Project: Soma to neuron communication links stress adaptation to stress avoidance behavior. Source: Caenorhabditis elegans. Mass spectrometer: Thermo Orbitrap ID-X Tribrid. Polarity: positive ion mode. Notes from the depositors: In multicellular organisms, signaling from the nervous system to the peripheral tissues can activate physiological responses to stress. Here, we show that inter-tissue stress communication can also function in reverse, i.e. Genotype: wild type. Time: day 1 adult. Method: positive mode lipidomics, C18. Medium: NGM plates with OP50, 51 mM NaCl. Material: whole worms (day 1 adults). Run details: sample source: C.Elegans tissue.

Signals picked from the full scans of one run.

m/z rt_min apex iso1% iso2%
542.5143 14.87 8.1e5 - -
663.5532 14.87 7.1e5 33 -
519.4384 14.87 2.9e5 - -
641.5718 14.87 2.8e5 63 -
433.4766 14.87 2.5e5 - -
770.6053 14.89 1.4e6 43 -
1477.1418 14.89 5.9e5 89 49
747.6372 14.89 4.1e5 39 -
658.5408 14.89 3.4e5 - -
512.5031 14.89 2.0e5 - -
767.5215 14.89 2.0e5 - -
624.5927 14.89 1.9e5 - -
1455.1599 14.92 1.9e6 94 50
706.5381 14.92 7.6e5 48 -
693.5065 14.92 4.9e5 37 -
712.6082 14.92 2.6e5 - -
672.5265 14.92 2.1e5 - -
756.6711 14.94 2.3e6 51 14
1332.0763 14.94 1.4e6 91 41
796.6212 14.94 1.0e6 47 22
728.6400 14.94 8.9e5 53 -
1387.0974 14.94 6.8e5 79 -
405.4455 14.94 6.1e5 32 -
714.6246 14.94 5.9e5 60 36
676.5276 14.94 4.8e5 - -
465.4666 14.94 4.7e5 33 -
1449.1108 14.94 3.8e5 - -
726.6247 14.94 2.3e5 - -
772.6654 14.94 2.0e5 - -
686.5925 14.94 1.8e5 - -
787.6656 14.97 1.4e6 50 14
790.5961 14.97 1.2e6 47 11
525.5605 14.97 6.7e5 54 -
537.5354 14.97 5.6e5 32 -
489.5394 14.97 5.0e5 46 -
1464.1000 14.97 4.9e5 82 -
807.6220 14.97 4.9e5 52 14
422.3993 14.97 4.3e5 35 -
804.6920 14.97 4.2e5 52 -
835.6535 14.97 4.0e5 43 -
657.6029 14.97 3.4e5 - -
754.5361 14.97 3.3e5 50 -
1443.1591 14.97 2.6e5 87 36
1490.1142 14.97 2.6e5 95 70
1418.1500 14.97 2.6e5 - -
460.2905 14.97 1.9e5 - -
789.6476 14.99 1.6e6 52 -
778.5955 14.99 7.9e5 41 -
1460.1057 14.99 2.8e5 101 -
832.7235 14.99 2.8e5 - -
809.6478 14.99 2.5e5 - -
582.5934 14.99 2.2e5 - -
608.5247 14.99 1.8e5 - -
388.2694 14.99 1.8e5 - -
634.5406 15.02 1.2e6 47 9
850.6320 15.02 7.4e5 59 -
420.2592 15.02 3.5e5 26 -
406.2436 15.02 3.5e5 - -
404.2642 15.02 2.9e5 - -
360.2381 15.02 2.1e5 - -
306.1911 15.02 2.1e5 - -
820.6541 15.02 2.0e5 - -
432.2955 15.02 2.0e5 - -
446.2748 15.02 2.0e5 - -
476.2853 15.02 1.9e5 - -
750.5402 15.02 1.8e5 - -
392.2644 15.02 1.7e5 - -
740.5590 15.05 1.2e6 46 -
792.5511 15.05 2.6e5 51 -
709.5149 15.05 1.9e5 - -
781.6191 15.07 7.7e5 50 15
844.6536 15.07 7.0e5 58 -
674.5711 15.07 3.3e5 49 -
777.6477 15.07 3.1e5 39 -
614.5719 15.07 2.3e5 - -
831.6574 15.07 1.8e5 - -
884.6850 15.10 7.6e5 55 15
663.4538 15.10 6.6e5 - -
872.6842 15.10 5.7e5 - -
808.5829 15.10 5.0e5 62 -
817.6916 15.10 2.2e5 - -
651.4961 15.10 2.2e5 52 -
810.6367 15.12 5.8e5 - -
848.6135 15.12 5.3e5 60 -
596.5249 15.12 4.1e5 41 -
708.5116 15.12 3.7e5 - -
721.5071 15.12 3.4e5 45 -
367.3359 15.12 3.3e5 - -
837.6168 15.12 2.7e5 - -
750.5586 15.12 2.3e5 - -
673.6175 15.12 1.8e5 - -
838.6319 15.17 1.6e6 55 15
413.2662 15.17 3.7e5 - -
346.2224 15.17 3.6e5 - -
478.3891 15.17 2.5e5 - -
813.6411 15.17 2.4e5 - -
464.2853 15.17 2.3e5 - -
858.7022 15.17 2.2e5 - -
320.2068 15.17 1.9e5 - -
871.6976 15.17 1.8e5 - -
